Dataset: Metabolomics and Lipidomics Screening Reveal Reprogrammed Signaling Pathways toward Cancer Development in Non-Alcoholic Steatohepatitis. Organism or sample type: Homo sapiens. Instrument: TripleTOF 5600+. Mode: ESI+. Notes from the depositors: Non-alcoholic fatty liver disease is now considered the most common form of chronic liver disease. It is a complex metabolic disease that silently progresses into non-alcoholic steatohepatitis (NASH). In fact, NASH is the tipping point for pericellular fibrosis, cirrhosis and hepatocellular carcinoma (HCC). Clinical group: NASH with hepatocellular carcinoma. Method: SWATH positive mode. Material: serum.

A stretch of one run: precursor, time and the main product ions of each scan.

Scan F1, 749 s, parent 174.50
[(73.063,43)|(84.959,31)|(107.049,29)|(118.063,32)|(135.042,33)|(135.106,51)|(149.023,100)|(150.024,34)|(151.116,29)|(153.082,34)|(156.080,36)|(157.085,31)|(163.038,53)|(163.118,38)]

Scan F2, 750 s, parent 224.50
[(81.069,18)|(91.052,19)|(95.085,20)|(119.085,27)|(121.064,20)|(140.998,21)|(145.102,22)|(149.022,100)|(161.130,24)|(197.155,21)|(205.156,82)|(208.164,24)|(214.183,19)|(220.178,31)]

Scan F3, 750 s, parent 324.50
[(85.028,28)|(112.896,22)|(201.058,22)|(269.131,28)|(272.259,19)|(275.105,22)|(285.117,18)|(296.141,29)|(297.139,25)|(314.151,38)|(314.236,100)|(315.140,44)|(315.241,29)|(316.252,28)]

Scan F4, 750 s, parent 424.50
[(59.048,13)|(117.090,17)|(175.130,20)|(185.117,11)|(207.031,11)|(233.176,12)|(337.250,32)|(339.270,19)|(409.196,12)|(410.164,13)|(412.282,73)|(413.287,30)|(414.299,100)|(415.300,14)]

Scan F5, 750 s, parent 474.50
[(337.257,30)|(341.020,21)|(412.287,100)|(413.289,43)|(414.300,30)|(429.089,15)|(430.296,55)|(431.305,23)|(445.119,18)|(448.307,31)|(463.268,48)|(466.319,59)|(467.324,21)|(472.303,19)]

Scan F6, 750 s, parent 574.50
[(133.088,33)|(357.280,35)|(517.252,46)|(551.252,28)|(551.303,44)|(552.274,48)|(553.222,36)|(557.237,100)|(559.248,33)|(561.291,38)|(563.324,34)|(565.282,28)|(567.245,27)|(571.303,34)]

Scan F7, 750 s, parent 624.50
[(355.069,55)|(356.065,22)|(357.071,18)|(381.317,46)|(399.327,51)|(414.300,19)|(417.338,33)|(432.314,19)|(610.190,100)|(611.185,64)|(612.187,35)|(613.193,22)|(618.381,20)|(619.387,19)]

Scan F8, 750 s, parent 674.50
[(299.138,13)|(429.087,15)|(429.161,11)|(491.309,15)|(651.358,25)|(655.320,10)|(657.229,21)|(664.308,27)|(665.245,8)|(665.318,14)|(666.321,12)|(667.344,100)|(668.349,56)|(669.343,20)]

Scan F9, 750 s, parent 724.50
[(499.116,38)|(701.233,26)|(703.208,100)|(704.214,28)|(705.214,27)|(705.314,39)|(706.307,24)|(707.323,20)|(713.345,15)|(718.340,16)|(719.235,97)|(720.239,28)|(721.221,48)|(722.213,16)]

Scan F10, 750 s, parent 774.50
[(753.403,38)|(755.338,39)|(756.407,56)|(757.400,75)|(758.238,63)|(759.237,90)|(760.222,100)|(762.245,35)|(762.432,71)|(763.412,34)|(765.278,74)|(766.345,32)|(772.475,62)|(772.899,44)]

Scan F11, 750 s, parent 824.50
[(801.307,41)|(801.486,56)|(805.470,43)|(806.360,43)|(808.510,48)|(811.073,44)|(811.434,100)|(812.426,52)|(814.439,53)|(815.439,46)|(816.153,54)|(818.696,42)|(820.467,53)|(822.423,52)]

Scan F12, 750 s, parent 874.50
[(853.408,53)|(854.403,53)|(855.163,68)|(855.444,100)|(855.785,43)|(857.068,65)|(857.435,50)|(858.460,52)|(861.524,60)|(865.576,47)|(867.485,53)|(868.180,47)|(869.531,50)|(870.267,41)]

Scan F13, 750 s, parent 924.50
[(892.810,62)|(901.471,98)|(902.466,95)|(905.513,100)|(909.515,58)|(910.478,63)|(911.079,75)|(911.795,57)|(913.400,61)|(913.918,59)|(914.982,56)|(920.537,68)|(922.021,56)|(924.494,62)]

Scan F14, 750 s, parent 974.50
[(504.273,68)|(952.458,77)|(957.094,75)|(957.518,77)|(958.116,72)|(963.665,83)|(964.565,76)|(966.483,87)|(967.405,77)|(968.592,100)|(969.225,85)|(969.572,87)|(970.578,69)|(971.487,67)]

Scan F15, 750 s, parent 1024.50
[(1000.635,67)|(1004.518,81)|(1005.442,85)|(1006.220,100)|(1007.565,78)|(1007.973,69)|(1008.233,59)|(1008.951,57)|(1009.509,64)|(1013.470,61)|(1015.068,61)|(1017.071,66)|(1017.858,60)|(1020.425,85)]

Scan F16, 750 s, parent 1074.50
[(274.096,56)|(1050.604,61)|(1053.322,82)|(1053.492,57)|(1053.656,70)|(1055.466,82)|(1059.323,66)|(1061.588,85)|(1061.924,81)|(1062.255,55)|(1062.565,100)|(1063.527,60)|(1069.280,68)|(1070.860,66)]

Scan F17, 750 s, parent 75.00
[(51.024,4)|(53.003,11)|(53.038,8)|(56.047,6)|(58.030,5)|(59.049,100)|(60.052,10)|(60.081,15)|(61.031,22)|(63.996,2)|(69.046,27)|(70.065,4)|(72.078,5)|(73.065,5)]

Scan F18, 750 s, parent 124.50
[(58.064,76)|(59.048,52)|(59.071,16)|(65.037,29)|(69.072,14)|(72.081,21)|(73.064,29)|(77.038,17)|(80.050,20)|(108.081,16)|(114.088,31)|(118.085,100)|(121.028,17)|(122.097,15)]

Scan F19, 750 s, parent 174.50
[(73.064,59)|(81.069,30)|(91.054,34)|(105.069,29)|(121.081,27)|(135.043,68)|(149.022,100)|(151.105,28)|(157.102,29)|(158.093,33)|(162.113,38)|(163.041,61)|(170.099,34)|(171.152,28)]

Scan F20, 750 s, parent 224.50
[(57.068,34)|(91.054,27)|(93.066,26)|(95.082,44)|(129.065,33)|(149.024,76)|(159.069,25)|(165.056,26)|(177.055,38)|(205.160,100)|(207.166,33)|(214.180,31)|(217.109,27)|(220.182,27)]

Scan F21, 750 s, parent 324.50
[(85.027,45)|(201.054,20)|(229.100,25)|(275.105,37)|(285.126,25)|(292.129,21)|(297.129,19)|(306.260,19)|(313.168,19)|(314.154,40)|(314.232,100)|(315.132,44)|(316.248,32)|(320.291,27)]

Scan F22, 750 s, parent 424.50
[(59.048,14)|(117.089,24)|(175.133,25)|(185.118,17)|(295.097,14)|(321.257,15)|(337.250,24)|(339.270,16)|(411.204,14)|(412.284,77)|(413.191,13)|(413.287,24)|(414.301,100)|(415.301,28)]

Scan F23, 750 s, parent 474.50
[(319.242,20)|(337.253,34)|(341.020,22)|(412.286,100)|(413.288,40)|(414.298,25)|(430.297,52)|(431.303,19)|(445.122,22)|(448.305,30)|(463.268,58)|(466.317,64)|(467.314,23)|(472.299,19)]

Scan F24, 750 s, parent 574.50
[(358.279,29)|(517.249,50)|(551.310,35)|(557.236,100)|(557.392,32)|(558.231,42)|(559.236,35)|(559.453,29)|(561.264,33)|(563.276,43)|(563.334,43)|(567.241,43)|(568.266,30)|(570.262,29)]

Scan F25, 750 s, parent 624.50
[(221.082,21)|(355.071,63)|(356.069,30)|(381.314,64)|(399.325,63)|(414.302,24)|(417.338,41)|(608.132,22)|(610.183,100)|(611.181,65)|(611.380,25)|(612.188,51)|(618.384,32)|(619.390,22)]

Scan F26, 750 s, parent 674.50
[(299.136,9)|(429.164,13)|(491.312,14)|(629.223,10)|(651.361,24)|(652.355,15)|(657.227,18)|(663.267,11)|(664.304,13)|(665.317,17)|(666.313,11)|(667.346,100)|(668.346,46)|(669.343,28)]

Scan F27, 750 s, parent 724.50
[(499.111,31)|(701.245,24)|(701.391,21)|(702.344,16)|(703.205,100)|(704.206,21)|(705.307,53)|(707.317,21)|(716.220,16)|(718.386,17)|(719.235,91)|(720.244,29)|(721.217,33)|(722.225,19)]

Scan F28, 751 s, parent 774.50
[(120.081,56)|(753.398,56)|(758.211,75)|(759.223,53)|(759.361,81)|(759.452,51)|(760.237,75)|(761.262,49)|(761.428,51)|(762.438,96)|(763.410,51)|(765.401,100)|(767.411,53)|(769.416,71)]

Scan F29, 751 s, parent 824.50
[(759.905,55)|(804.451,60)|(805.182,91)|(805.414,50)|(806.942,57)|(809.387,77)|(810.432,59)|(811.011,54)|(811.430,59)|(813.421,100)|(819.316,52)|(819.444,59)|(820.273,50)|(820.435,90)]

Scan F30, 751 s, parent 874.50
[(827.444,45)|(844.392,36)|(854.128,37)|(854.420,36)|(856.548,36)|(857.439,100)|(858.447,68)|(859.445,48)|(861.432,35)|(863.000,36)|(864.464,48)|(865.965,55)|(868.525,48)|(871.276,37)]

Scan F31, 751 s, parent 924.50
[(901.470,87)|(906.470,65)|(906.756,59)|(907.302,100)|(907.569,61)|(909.327,76)|(909.652,65)|(910.133,74)|(912.596,71)|(913.351,65)|(915.028,80)|(915.458,63)|(920.006,60)|(921.499,60)]

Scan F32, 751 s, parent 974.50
[(504.273,65)|(953.514,83)|(956.529,65)|(957.082,63)|(957.244,72)|(957.380,69)|(957.512,85)|(963.255,67)|(965.546,83)|(966.462,65)|(969.586,91)|(970.475,71)|(971.584,100)|(972.463,60)]

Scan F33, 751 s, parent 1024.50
[(1002.453,76)|(1006.009,74)|(1008.041,86)|(1008.348,70)|(1008.590,100)|(1009.386,68)|(1012.626,94)|(1013.823,80)|(1014.574,88)|(1015.475,68)|(1017.351,76)|(1018.855,78)|(1019.562,72)|(1022.498,85)]

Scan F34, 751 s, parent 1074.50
[(366.138,52)|(1054.728,68)|(1056.588,48)|(1058.653,59)|(1060.644,55)|(1061.593,70)|(1061.924,100)|(1062.243,58)|(1062.469,45)|(1062.607,73)|(1066.490,55)|(1069.505,64)|(1071.776,45)|(1072.656,70)]

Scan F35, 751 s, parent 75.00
[(51.022,6)|(52.999,15)|(53.039,6)|(55.054,4)|(58.062,8)|(59.048,100)|(60.053,2)|(60.080,15)|(61.026,3)|(61.040,2)|(65.036,9)|(69.044,17)|(70.062,7)|(72.081,6)]

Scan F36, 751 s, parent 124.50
[(57.033,19)|(58.064,99)|(59.048,46)|(59.070,33)|(72.079,28)|(73.065,23)|(77.037,20)|(91.052,19)|(93.052,21)|(115.056,23)|(118.083,100)|(120.081,22)|(121.028,37)|(122.094,32)]

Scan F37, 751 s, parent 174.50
[(73.065,42)|(84.961,43)|(89.061,27)|(91.054,46)|(93.071,32)|(131.087,45)|(135.045,69)|(149.024,100)|(153.133,29)|(157.088,32)|(162.116,30)|(163.040,35)|(163.131,27)|(165.144,28)]

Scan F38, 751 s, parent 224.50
[(55.053,19)|(57.068,20)|(67.053,20)|(69.069,19)|(81.068,21)|(93.069,22)|(95.084,34)|(149.024,56)|(159.063,27)|(161.132,17)|(165.061,21)|(205.159,100)|(208.172,19)|(220.185,35)]

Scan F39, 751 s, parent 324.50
[(85.028,21)|(112.893,16)|(175.122,17)|(201.055,17)|(275.101,18)|(293.188,20)|(296.141,21)|(301.136,16)|(314.147,40)|(314.231,100)|(315.132,26)|(316.247,33)|(320.293,19)|(321.136,16)]

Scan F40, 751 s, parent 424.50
[(59.048,14)|(117.091,15)|(149.024,10)|(175.135,16)|(185.117,14)|(319.247,19)|(337.255,28)|(339.271,15)|(409.186,19)|(410.180,16)|(412.286,98)|(413.296,26)|(414.303,100)|(415.297,21)]

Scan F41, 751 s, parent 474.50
[(337.255,36)|(341.018,22)|(412.285,100)|(413.288,31)|(414.302,45)|(430.298,70)|(431.298,19)|(445.122,23)|(446.129,15)|(448.307,33)|(463.270,43)|(466.322,76)|(467.322,24)|(472.308,15)]

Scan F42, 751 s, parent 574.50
[(357.276,31)|(517.240,77)|(551.255,65)|(552.280,31)|(555.282,38)|(556.325,33)|(557.241,100)|(558.231,50)|(559.273,56)|(560.268,34)|(565.241,31)|(567.287,38)|(569.290,45)|(572.323,44)]

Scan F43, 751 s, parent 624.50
[(355.071,70)|(356.070,28)|(381.319,63)|(399.326,56)|(417.336,46)|(453.360,25)|(557.357,22)|(575.361,25)|(609.331,22)|(610.183,100)|(611.185,68)|(611.388,28)|(612.191,51)|(613.184,23)]

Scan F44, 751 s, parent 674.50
[(299.141,15)|(429.083,11)|(429.171,16)|(491.314,23)|(511.198,10)|(651.364,31)|(652.358,14)|(663.422,12)|(664.313,19)|(665.326,17)|(667.351,100)|(668.342,48)|(669.346,21)|(670.351,15)]

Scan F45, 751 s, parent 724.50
[(499.114,56)|(515.109,23)|(703.207,78)|(704.209,31)|(705.223,29)|(705.295,35)|(706.242,21)|(707.318,22)|(714.417,17)|(716.363,19)|(717.382,21)|(719.230,100)|(720.246,53)|(721.220,36)]

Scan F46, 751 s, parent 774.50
[(740.390,39)|(752.414,35)|(753.394,46)|(754.428,51)|(755.373,45)|(757.362,44)|(758.230,49)|(758.381,54)|(759.228,59)|(760.227,40)|(762.429,53)|(763.388,100)|(764.430,43)|(765.359,36)]

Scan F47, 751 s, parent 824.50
[(129.100,50)|(159.091,85)|(804.432,42)|(805.414,46)|(811.423,47)|(813.417,87)|(814.469,100)|(816.462,43)|(817.422,52)|(818.403,42)|(818.726,52)|(818.813,50)|(822.192,49)|(822.465,81)]

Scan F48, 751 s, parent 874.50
[(129.100,86)|(761.404,57)|(850.973,81)|(853.355,64)|(853.454,52)|(853.881,53)|(854.819,78)|(855.288,62)|(857.444,100)|(858.449,75)|(861.414,56)|(862.526,52)|(865.475,69)|(871.376,52)]

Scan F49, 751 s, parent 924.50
[(900.354,64)|(901.471,71)|(902.501,54)|(906.081,65)|(906.468,48)|(908.710,47)|(909.453,53)|(910.801,100)|(911.292,47)|(911.482,47)|(913.034,53)|(915.073,50)|(916.455,57)|(921.263,48)]

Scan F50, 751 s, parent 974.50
[(504.269,66)|(927.451,66)|(951.535,100)|(955.446,98)|(957.807,73)|(959.522,65)|(959.957,77)|(963.387,82)|(966.477,73)|(966.603,67)|(968.573,89)|(970.637,92)|(971.886,68)|(972.124,86)]

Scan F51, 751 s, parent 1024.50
[(1000.609,100)|(1001.605,70)|(1005.153,66)|(1005.423,61)|(1006.444,66)|(1008.178,99)|(1008.349,66)|(1009.453,60)|(1012.097,78)|(1012.676,61)|(1013.633,64)|(1014.812,61)|(1016.569,85)|(1017.551,76)]

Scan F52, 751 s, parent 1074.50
[(1051.667,36)|(1053.604,39)|(1055.901,28)|(1058.239,34)|(1059.854,30)|(1061.912,100)|(1062.251,59)|(1062.595,30)|(1062.918,46)|(1067.772,32)|(1071.227,33)|(1072.559,31)|(1072.750,33)|(1074.515,29)]

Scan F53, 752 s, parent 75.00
[(51.020,1)|(53.001,12)|(53.038,5)|(54.004,3)|(54.044,6)|(55.053,2)|(56.048,14)|(58.065,2)|(59.048,100)|(60.050,11)|(60.077,10)|(61.029,20)|(69.043,16)|(70.063,7)]

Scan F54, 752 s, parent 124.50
[(58.066,88)|(59.049,57)|(59.072,25)|(65.039,62)|(67.055,20)|(73.065,29)|(77.038,20)|(79.054,28)|(91.056,20)|(114.100,18)|(118.085,100)|(119.047,25)|(120.085,26)|(121.029,43)]

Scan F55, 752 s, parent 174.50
[(59.050,39)|(73.066,40)|(84.961,38)|(123.082,29)|(133.064,45)|(135.044,51)|(135.112,30)|(145.090,31)|(149.025,100)|(149.114,34)|(158.155,37)|(162.115,34)|(163.040,37)|(163.116,28)]

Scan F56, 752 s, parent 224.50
[(93.067,29)|(95.083,31)|(119.085,25)|(129.068,28)|(145.102,22)|(149.022,100)|(159.064,28)|(161.131,26)|(197.150,25)|(205.158,92)|(208.172,23)|(217.105,22)|(219.177,27)|(220.178,35)]

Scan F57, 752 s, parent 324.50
[(201.052,23)|(227.119,20)|(269.130,20)|(275.100,27)|(293.095,18)|(296.137,27)|(309.118,20)|(311.103,19)|(314.152,22)|(314.230,100)|(315.130,55)|(316.137,18)|(316.245,24)|(320.289,24)]

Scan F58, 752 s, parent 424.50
[(59.049,19)|(117.092,15)|(149.023,16)|(158.078,15)|(175.135,26)|(319.245,14)|(321.258,18)|(337.252,38)|(339.267,17)|(412.285,95)|(413.291,28)|(414.302,100)|(415.306,24)|(417.336,13)]

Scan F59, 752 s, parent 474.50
[(337.254,32)|(341.019,24)|(412.288,100)|(413.285,39)|(414.298,28)|(429.091,15)|(430.298,52)|(431.300,18)|(445.119,19)|(448.306,27)|(463.269,66)|(466.317,64)|(467.326,15)|(472.306,25)]

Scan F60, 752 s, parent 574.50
[(517.236,84)|(552.266,53)|(554.270,57)|(555.263,52)|(557.241,100)|(557.341,45)|(558.245,83)|(558.361,42)|(559.292,72)|(560.271,42)|(561.277,71)|(564.373,42)|(567.301,55)|(569.209,41)]

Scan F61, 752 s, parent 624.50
[(355.072,67)|(356.067,20)|(381.318,63)|(399.325,61)|(417.338,40)|(453.360,26)|(575.372,24)|(610.177,100)|(611.193,58)|(611.388,25)|(612.182,54)|(613.186,20)|(618.383,37)|(619.395,21)]

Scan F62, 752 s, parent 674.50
[(299.142,13)|(341.023,9)|(491.315,11)|(529.209,12)|(651.332,41)|(652.370,16)|(657.239,11)|(664.322,25)|(665.326,16)|(666.356,9)|(667.346,100)|(668.351,48)|(669.344,22)|(671.345,12)]

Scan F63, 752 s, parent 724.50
[(499.113,35)|(703.201,100)|(704.205,29)|(705.301,28)|(707.307,20)|(709.360,17)|(716.394,14)|(717.391,16)|(719.232,64)|(720.239,21)|(721.231,28)|(721.325,14)|(722.219,18)|(722.406,14)]

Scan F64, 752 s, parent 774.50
[(751.401,48)|(753.355,49)|(754.898,46)|(758.220,100)|(759.249,51)|(760.214,76)|(762.426,49)|(763.368,85)|(766.442,44)|(768.475,55)|(769.337,61)|(769.398,51)|(770.398,48)|(771.992,70)]

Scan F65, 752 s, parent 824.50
[(120.079,90)|(129.100,100)|(159.089,90)|(797.178,66)|(801.486,70)|(805.474,72)|(807.003,64)|(808.468,78)|(808.965,69)|(809.408,59)|(813.438,100)|(814.269,63)|(818.446,61)|(822.420,59)]

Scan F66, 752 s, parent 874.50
[(762.898,74)|(838.093,73)|(854.222,67)|(855.115,100)|(856.177,69)|(856.761,63)|(857.452,100)|(857.799,70)|(859.300,92)|(860.317,63)|(860.497,78)|(862.401,67)|(863.971,74)|(866.003,83)]

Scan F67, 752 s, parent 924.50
[(901.485,82)|(906.244,70)|(906.695,76)|(908.965,92)|(909.309,100)|(909.407,89)|(909.752,81)|(911.499,67)|(912.377,71)|(912.514,75)|(913.134,73)|(913.371,67)|(915.746,77)|(919.481,69)]

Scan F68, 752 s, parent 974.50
[(938.495,73)|(951.948,76)|(953.191,82)|(955.404,91)|(957.662,72)|(963.379,80)|(964.828,76)|(967.581,72)|(968.601,98)|(969.572,76)|(970.465,89)|(971.726,100)|(972.054,77)|(972.237,74)]

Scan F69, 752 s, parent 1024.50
[(1001.450,92)|(1003.025,67)|(1004.559,64)|(1005.282,60)|(1005.550,64)|(1006.658,100)|(1008.511,60)|(1010.149,58)|(1012.538,61)|(1013.533,60)|(1017.461,62)|(1018.048,62)|(1019.872,58)|(1021.499,66)]

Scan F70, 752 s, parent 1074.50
[(1044.660,51)|(1051.889,45)|(1053.178,48)|(1056.568,55)|(1056.669,41)|(1057.657,38)|(1058.705,51)|(1061.548,45)|(1061.919,100)|(1062.267,87)|(1062.600,53)|(1065.663,40)|(1070.535,50)|(1071.807,47)]

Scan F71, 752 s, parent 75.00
[(53.001,9)|(53.039,13)|(54.035,3)|(55.053,7)|(56.050,5)|(59.048,100)|(60.045,4)|(60.080,4)|(61.029,11)|(63.994,4)|(65.037,11)|(69.044,11)|(70.065,6)|(72.044,5)]

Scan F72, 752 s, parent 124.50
[(55.055,31)|(58.066,98)|(59.050,69)|(59.073,30)|(65.040,60)|(72.081,22)|(73.065,31)|(77.039,39)|(91.056,23)|(109.010,20)|(118.088,100)|(121.029,30)|(121.082,18)|(122.099,17)]

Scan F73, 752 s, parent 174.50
[(73.065,39)|(77.039,28)|(91.057,39)|(105.070,46)|(107.084,29)|(135.047,40)|(135.099,30)|(142.994,29)|(149.023,100)|(149.119,31)|(160.093,27)|(163.041,50)|(163.123,36)|(165.131,34)]

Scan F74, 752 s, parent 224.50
[(95.083,25)|(119.082,25)|(129.067,22)|(149.021,100)|(159.066,36)|(161.131,25)|(165.056,34)|(177.051,24)|(205.157,81)|(207.162,24)|(208.167,22)|(214.179,30)|(217.104,32)|(219.173,26)]

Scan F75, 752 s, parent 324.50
[(85.027,16)|(112.895,17)|(201.055,19)|(229.099,19)|(268.150,15)|(269.126,18)|(293.091,21)|(296.141,15)|(314.150,34)|(314.233,100)|(315.136,39)|(316.245,21)|(317.118,19)|(320.295,20)]

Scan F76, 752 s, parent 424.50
[(59.049,20)|(117.090,18)|(175.133,26)|(185.119,23)|(319.238,19)|(337.248,37)|(339.268,20)|(409.185,17)|(411.188,15)|(412.282,98)|(413.234,15)|(413.286,41)|(414.299,100)|(415.304,30)]

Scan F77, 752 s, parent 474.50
[(319.241,14)|(337.255,37)|(341.020,26)|(412.285,100)|(413.289,33)|(414.297,20)|(429.083,22)|(430.293,48)|(431.299,17)|(445.119,25)|(448.306,30)|(463.265,43)|(466.313,47)|(467.312,19)]

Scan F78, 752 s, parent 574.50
[(517.245,76)|(551.270,48)|(552.273,70)|(553.245,71)|(554.297,44)|(555.291,36)|(557.237,100)|(558.240,39)|(559.285,67)|(561.338,58)|(564.344,88)|(568.273,42)|(569.295,59)|(570.268,75)]

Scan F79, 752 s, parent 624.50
[(355.073,64)|(356.073,22)|(381.319,42)|(399.328,49)|(417.337,23)|(453.361,24)|(575.365,20)|(607.308,21)|(610.188,100)|(611.190,71)|(612.192,34)|(613.184,20)|(615.441,21)|(618.389,28)]

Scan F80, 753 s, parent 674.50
[(299.136,11)|(333.112,10)|(429.166,13)|(491.317,14)|(651.358,22)|(654.325,16)|(664.318,15)|(665.252,14)|(665.321,22)|(666.347,11)|(667.343,100)|(668.347,42)|(669.351,18)|(670.355,11)]

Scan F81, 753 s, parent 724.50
[(499.121,45)|(701.192,17)|(703.206,77)|(703.271,17)|(704.218,43)|(705.209,17)|(705.309,40)|(706.226,18)|(714.395,18)|(717.322,19)|(719.237,100)|(720.237,29)|(721.229,35)|(722.278,18)]

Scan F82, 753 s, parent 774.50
[(129.102,54)|(159.092,58)|(755.382,57)|(756.389,100)|(758.231,99)|(759.234,72)|(759.854,46)|(760.229,51)|(761.376,79)|(762.427,58)|(762.903,69)|(763.391,88)|(763.927,69)|(765.369,46)]

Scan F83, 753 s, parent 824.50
[(86.096,80)|(120.082,96)|(129.102,100)|(159.093,91)|(762.914,94)|(803.346,67)|(805.454,68)|(807.202,66)|(807.455,85)|(809.417,69)|(810.077,69)|(811.414,83)|(815.450,74)|(818.458,66)]

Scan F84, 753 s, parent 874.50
[(120.081,66)|(129.104,69)|(159.092,83)|(839.915,63)|(851.809,79)|(852.991,78)|(854.499,100)|(855.221,66)|(855.474,78)|(857.427,78)|(858.446,83)|(862.535,69)|(864.413,92)|(867.476,66)]

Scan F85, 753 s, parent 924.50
[(901.478,61)|(906.457,62)|(906.973,54)|(907.994,62)|(909.413,100)|(909.501,56)|(909.808,59)|(910.666,74)|(910.853,64)|(911.478,53)|(912.089,54)|(913.422,90)|(914.562,54)|(915.409,61)]

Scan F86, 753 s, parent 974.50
[(575.303,46)|(874.483,67)|(951.522,50)|(951.667,47)|(955.411,52)|(957.376,63)|(957.654,45)|(969.127,73)|(970.573,100)|(971.595,47)|(971.816,63)|(971.974,56)|(972.079,74)|(972.242,44)]

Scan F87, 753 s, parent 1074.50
[(1050.827,46)|(1051.320,57)|(1054.451,44)|(1054.740,52)|(1058.715,50)|(1059.317,50)|(1059.578,45)|(1061.912,77)|(1062.262,82)|(1062.594,100)|(1062.933,45)|(1066.183,46)|(1067.117,49)|(1072.194,48)]

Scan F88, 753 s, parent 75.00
[(51.022,3)|(53.001,6)|(53.040,5)|(56.049,2)|(57.069,6)|(58.065,6)|(59.048,100)|(59.885,5)|(60.080,12)|(61.031,8)|(67.989,3)|(69.042,12)|(70.066,5)|(73.065,4)]

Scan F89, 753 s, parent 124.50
[(58.066,27)|(59.050,40)|(59.072,16)|(65.039,32)|(72.079,19)|(73.066,36)|(77.040,17)|(79.054,11)|(91.053,11)|(101.059,11)|(114.094,19)|(118.087,100)|(121.030,21)|(122.096,13)]

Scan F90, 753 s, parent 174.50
[(73.065,54)|(79.053,41)|(84.959,34)|(105.065,33)|(120.080,46)|(131.085,33)|(135.044,100)|(135.106,46)|(149.025,98)|(149.118,37)|(151.107,47)|(158.153,48)|(163.037,81)|(170.100,50)]

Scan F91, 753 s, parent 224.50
[(81.069,27)|(95.084,23)|(115.054,26)|(129.070,31)|(149.022,85)|(159.067,48)|(161.131,24)|(165.056,26)|(181.087,33)|(197.152,24)|(205.160,100)|(217.113,25)|(219.174,33)|(220.183,30)]
